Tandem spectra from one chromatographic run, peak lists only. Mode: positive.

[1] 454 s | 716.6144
strong (>30%): 100.1102 575.5072 601.5120 609.2607
medium (5-30%): 339.2832 615.4836 627.2910 716.6204

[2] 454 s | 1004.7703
strong (>30%): 429.3716 1004.7756
weak (<5%): 165.0869

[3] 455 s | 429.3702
strong (>30%): 165.0892
medium (5-30%): 100.1089 103.1301 177.0835 205.1138

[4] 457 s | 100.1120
strong (>30%): 55.0575 83.0884 100.1138

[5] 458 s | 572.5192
strong (>30%): 537.4863
medium (5-30%): 285.2381 299.2606 313.2722 313.2839 572.5209

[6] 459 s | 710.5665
strong (>30%): 365.3080 609.4128 665.4591 669.2207 710.5572
medium (5-30%): 69.0717 89.0597 176.1196 361.2271 496.2657 553.3248 641.4998 649.4197 664.4534 667.5386 708.2580

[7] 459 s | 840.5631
strong (>30%): 840.5704
medium (5-30%): 782.5688 823.5546
weak (<5%): 133.0937 184.0730 353.2203 651.5339

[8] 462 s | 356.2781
strong (>30%): 227.1303 356.2830
medium (5-30%): 121.0715

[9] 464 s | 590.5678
strong (>30%): 590.5610
medium (5-30%): 195.1218 310.3066 328.3176 461.3628 555.3409 573.3622 573.3876
weak (<5%): 89.0630 133.0831 133.0945 165.0867 177.1141 191.0893 233.1857 277.2086 277.2239 310.3276 323.2975 335.2202 461.2484 572.3924

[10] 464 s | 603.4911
strong (>30%): 603.4967
medium (5-30%): 603.3884 603.5428
weak (<5%): 603.4363

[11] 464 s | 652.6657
strong (>30%): 652.6609
medium (5-30%): 59.0627 100.1098

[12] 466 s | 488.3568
strong (>30%): 471.3322 488.3545
medium (5-30%): 177.1104 359.2021
weak (<5%): 133.0838 165.0930 233.2034 277.2188 315.1817

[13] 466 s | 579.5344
strong (>30%): 579.5309
medium (5-30%): 562.4006
weak (<5%): 71.0886 95.0818 278.2194 450.2903

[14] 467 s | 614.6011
strong (>30%): 100.1125 340.2880 579.5071 579.5297 614.6071
medium (5-30%): 83.0846 281.0150 295.0218 314.2724 315.2852

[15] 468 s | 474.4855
strong (>30%): 474.4834
medium (5-30%): 133.0886 414.3113 429.2943
weak (<5%): 107.0692 275.2541

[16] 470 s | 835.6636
strong (>30%): 835.6618
medium (5-30%): 652.5962 776.5869
weak (<5%): 184.0721 748.5924 775.4800

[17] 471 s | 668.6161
strong (>30%): 668.6168
medium (5-30%): 100.1125 295.1880 385.2683 608.4578
weak (<5%): 266.2918 296.2004 651.5251

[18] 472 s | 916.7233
strong (>30%): 429.3728
medium (5-30%): 899.6778 916.7174

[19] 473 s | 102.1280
strong (>30%): 102.1298
medium (5-30%): 60.0466 60.0839
weak (<5%): 58.0696

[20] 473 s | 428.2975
strong (>30%): 271.1459 428.3029
medium (5-30%): 102.1297
weak (<5%): 88.1158

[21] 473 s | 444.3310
strong (>30%): 427.3056 444.3295
medium (5-30%): 315.1749 427.3748
weak (<5%): 121.0639 177.1232 277.2173

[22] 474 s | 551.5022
strong (>30%): 551.5054
weak (<5%): 85.1031 239.2381

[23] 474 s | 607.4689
strong (>30%): 551.3339
medium (5-30%): 217.1071 551.2555

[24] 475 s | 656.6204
strong (>30%): 281.0132 309.0475 337.0799 579.3480 591.3749 639.4346
medium (5-30%): 59.0679 303.1522 357.2870

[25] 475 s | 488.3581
strong (>30%): 359.2055 471.3266 488.3578
medium (5-30%): 133.0862 277.2195
weak (<5%): 89.0651 121.0701 165.0913 233.1814 321.2426

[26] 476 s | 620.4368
strong (>30%): 620.4374
medium (5-30%): 602.5870 603.4099
weak (<5%): 57.0735 88.1133 133.0865 209.1259 221.1379 233.1986 253.1472 277.2140 321.2451 491.2762 491.3004 602.5720

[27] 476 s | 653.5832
strong (>30%): 59.0645
medium (5-30%): 311.2394

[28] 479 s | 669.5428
strong (>30%): 669.5386
medium (5-30%): 341.3105 633.4634
weak (<5%): 147.1203 171.1066 201.1560 241.1602 311.2339 341.2937 385.2685 385.2847 386.2716 386.2855

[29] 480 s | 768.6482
strong (>30%): 627.5323 768.6463
medium (5-30%): 100.1143 278.2091 341.3009 377.2106 579.5430 653.5410 708.5035
weak (<5%): 184.0751 203.1789

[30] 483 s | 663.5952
strong (>30%): 341.3041 342.3076 628.5333 646.5462
medium (5-30%): 203.1793 269.2272 270.2282 287.2349 288.2394 361.2730 362.2757 495.2660 607.3913
weak (<5%): 204.1809 551.3191

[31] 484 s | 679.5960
strong (>30%): 679.5945
medium (5-30%): 59.0640
weak (<5%): 197.0851 382.3168 592.3782 662.4224

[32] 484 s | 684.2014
strong (>30%): 684.2010
medium (5-30%): 341.0184 355.0710 429.0879
weak (<5%): 147.0649 207.0311 221.0831 266.9953 281.0537 295.1065 324.9914 400.9859 489.0510

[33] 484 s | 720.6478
strong (>30%): 579.5339 720.6465
medium (5-30%): 100.1131 660.4938
weak (<5%): 253.2481 319.1960 375.2148 602.5779 605.5501 621.5942 647.4435

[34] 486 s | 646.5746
strong (>30%): 628.5966
medium (5-30%): 262.2511 264.2704 387.2831 610.5911 629.5496 646.5752
weak (<5%): 611.5378

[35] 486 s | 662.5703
strong (>30%): 341.3034 627.5264 645.5413 662.5668
medium (5-30%): 203.1785 269.2200 287.2372 361.2694 645.5782
weak (<5%): 137.1323 269.2309 645.5129

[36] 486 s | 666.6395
strong (>30%): 631.5562 666.6353
medium (5-30%): 311.2966 340.2945 368.3305 649.4532 649.5679
weak (<5%): 264.2823 337.2785 338.2767 339.2846 341.2949 365.3137 367.3149 367.3306 369.3429 551.4840 551.5069 567.5774 648.6272 649.4229

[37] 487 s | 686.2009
strong (>30%): 686.2032
medium (5-30%): 343.0022 357.0602
weak (<5%): 147.0650 430.0823

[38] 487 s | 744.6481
strong (>30%): 603.5300
medium (5-30%): 184.0721 629.5484 744.6589

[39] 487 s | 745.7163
strong (>30%): 604.5357 628.6050
medium (5-30%): 184.0709 319.1944 603.5596 646.6035 745.7081
weak (<5%): 295.1986 347.2188 349.2609 628.5714 628.6282 685.4511

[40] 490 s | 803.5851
strong (>30%): 413.2663
medium (5-30%): 184.0739 743.4592

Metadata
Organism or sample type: Rattus norvegicus
Study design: Rats selectively bred for low (LCR) or high (HCR) running capacity were sampled at rest or after 10 minutes of exercise. Mitochondria isolated from gastrocnemius muscle were profiled by lipidomics-style LC-MS. The design compares exercise versus rest and the two lines.
Sample: treatment: rest (no exercise); strain: high capacity runner (HCR); material: isolated skeletal muscle mitochondria (gastrocnemius); method: positive mode
Study: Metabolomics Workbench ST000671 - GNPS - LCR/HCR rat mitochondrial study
